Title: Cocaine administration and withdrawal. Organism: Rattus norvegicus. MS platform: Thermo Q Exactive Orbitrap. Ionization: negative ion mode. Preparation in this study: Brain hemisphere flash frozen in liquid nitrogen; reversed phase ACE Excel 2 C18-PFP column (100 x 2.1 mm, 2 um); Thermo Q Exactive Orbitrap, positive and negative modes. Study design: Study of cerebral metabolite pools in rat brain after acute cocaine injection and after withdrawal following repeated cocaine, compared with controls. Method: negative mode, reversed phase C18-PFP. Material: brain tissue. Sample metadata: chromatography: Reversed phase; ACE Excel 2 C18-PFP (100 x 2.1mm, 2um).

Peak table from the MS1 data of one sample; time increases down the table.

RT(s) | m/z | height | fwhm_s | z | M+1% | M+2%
354 | 398.7 | 9.8e3 | 2 | - | - | -
354 | 607.0 | 9.5e3 | 3 | - | - | -
354 | 708.8 | 8.7e3 | 6 | - | - | -
354 | 393.6 | 7.7e3 | 4 | - | - | -
354 | 805.8 | 7.3e3 | 4 | - | - | -
354 | 880.2 | 5.6e3 | 6 | - | - | -
354 | 437.5 | 5.6e3 | 7 | - | - | -
354 | 957.0 | 2.1e4 | 6 | - | - | -
354 | 882.5 | 2.1e4 | 3 | - | - | -
354 | 326.4 | 1.9e4 | 2 | - | - | -
354 | 606.0 | 1.1e4 | 7 | - | - | -
354 | 466.3 | 1.0e4 | 3 | - | - | -
354 | 967.6 | 9.8e3 | 7 | - | - | -
354 | 830.2 | 9.6e3 | 5 | - | - | -
354 | 870.6 | 8.7e3 | 13 | - | - | -
354 | 985.2 | 8.3e3 | 3 | - | - | -
354 | 951.1 | 6.9e3 | 4 | - | - | -
355 | 596.0 | 2.6e4 | 3 | - | - | -
355 | 912.3 | 1.7e4 | 4 | - | - | -
355 | 927.7 | 1.4e4 | 4 | - | - | -
355 | 634.8 | 1.4e4 | 3 | - | - | -
355 | 369.5 | 1.4e4 | 4 | - | - | -
355 | 819.0 | 1.1e4 | 3 | - | - | -
355 | 183.1 | 8.3e3 | 7 | - | - | -
355 | 680.7 | 6.7e3 | 6 | - | - | -
355 | 507.5 | 6.0e3 | 7 | - | - | -
355 | 721.6 | 5.9e3 | 12 | - | - | -
355 | 265.2 | 5.6e3 | 3 | - | - | -
355 | 582.1 | 2.8e4 | 2 | - | - | -
355 | 644.8 | 1.9e4 | 5 | - | - | -
355 | 960.2 | 1.8e4 | 4 | - | - | -
355 | 924.3 | 1.3e4 | 3 | - | - | -
355 | 988.3 | 1.1e4 | 3 | - | - | -
355 | 781.6 | 1.0e4 | 6 | - | - | -
355 | 963.0 | 9.2e3 | 7 | - | - | -
355 | 698.5 | 9.1e3 | 6 | - | - | -
355 | 824.9 | 9.1e3 | 3 | - | - | -
355 | 923.0 | 8.5e3 | 7 | - | - | -
356 | 914.6 | 1.6e4 | 4 | - | - | -
356 | 382.4 | 1.5e4 | 3 | - | - | -
356 | 337.4 | 1.4e4 | 5 | - | - | -
356 | 394.3 | 8.5e3 | 6 | - | - | -
356 | 736.6 | 7.2e3 | 6 | - | - | -
356 | 766.3 | 6.3e3 | 3 | - | - | -
356 | 848.6 | 2.4e4 | 9 | - | - | -
356 | 979.8 | 1.8e4 | 6 | - | - | -
356 | 658.0 | 1.6e4 | 3 | - | - | -
356 | 550.6 | 1.4e4 | 8 | 1 | 56 | -
356 | 595.3 | 1.3e4 | 5 | - | - | -
356 | 892.4 | 1.1e4 | 10 | - | - | -
356 | 668.6 | 8.6e3 | 9 | - | - | -
356 | 869.0 | 8.0e3 | 3 | - | - | -
356 | 158.2 | 7.8e3 | 7 | - | - | -
356 | 908.2 | 6.9e3 | 5 | - | - | -
356 | 867.5 | 6.8e3 | 5 | - | - | -
356 | 939.7 | 6.1e3 | 3 | - | - | -
356 | 998.7 | 5.9e3 | 7 | - | - | -
357 | 847.6 | 2.1e4 | 14 | - | - | -
357 | 539.6 | 1.9e4 | 5 | 1 | 43 | -
357 | 600.8 | 1.5e4 | 3 | - | - | -
357 | 629.5 | 1.5e4 | 4 | - | - | -
357 | 676.1 | 1.3e4 | 4 | - | - | -
357 | 921.3 | 1.3e4 | 10 | - | - | -
357 | 727.6 | 1.2e4 | 4 | - | - | -
357 | 677.4 | 1.2e4 | 5 | - | - | -
357 | 639.8 | 1.2e4 | 2 | 1 | 58 | -
357 | 159.0 | 1.0e4 | 20 | - | - | -
357 | 475.4 | 9.9e3 | 10 | - | - | -
357 | 473.4 | 9.8e3 | 7 | - | - | -
357 | 467.5 | 7.3e3 | 5 | - | - | -
357 | 383.3 | 7.1e3 | 2 | - | - | -
357 | 593.4 | 5.6e3 | 2 | - | - | -
357 | 633.7 | 1.9e4 | 8 | - | - | -
357 | 309.3 | 1.8e4 | 5 | 1 | 19 | -
357 | 883.7 | 1.5e4 | 4 | - | - | -
357 | 241.3 | 1.4e4 | 2 | - | - | -
357 | 834.6 | 1.4e4 | 12 | - | - | -
357 | 936.1 | 1.3e4 | 2 | - | - | -
357 | 563.5 | 1.2e4 | 1 | - | - | -
357 | 653.5 | 1.2e4 | 4 | - | - | -
357 | 983.6 | 1.2e4 | 3 | - | - | -
357 | 249.2 | 8.9e3 | 4 | - | - | -
357 | 808.0 | 6.2e3 | 6 | - | - | -
357 | 792.5 | 6.0e3 | 10 | - | - | -
357 | 341.3 | 6.0e3 | 3 | - | - | -
357 | 584.4 | 5.9e3 | 6 | - | - | -
357 | 737.6 | 5.8e3 | 8 | - | - | -
357 | 115.0 | 1.8e4 | 37 | - | - | -
357 | 541.6 | 1.7e4 | 1 | - | - | -
357 | 734.5 | 1.2e4 | 5 | 1 | 71 | -
357 | 990.9 | 1.1e4 | 7 | - | - | -
357 | 250.9 | 1.0e4 | 7 | - | - | -
357 | 868.4 | 9.4e3 | 2 | - | - | -
357 | 853.7 | 9.2e3 | 5 | 1 | 77 | -
357 | 691.2 | 8.8e3 | 2 | - | - | -
357 | 711.3 | 8.7e3 | 4 | - | - | -
357 | 772.6 | 7.5e3 | 14 | - | - | -
357 | 720.6 | 7.0e3 | 3 | - | - | -
357 | 555.5 | 6.6e3 | 6 | - | - | -
357 | 535.6 | 5.7e3 | 4 | - | - | -
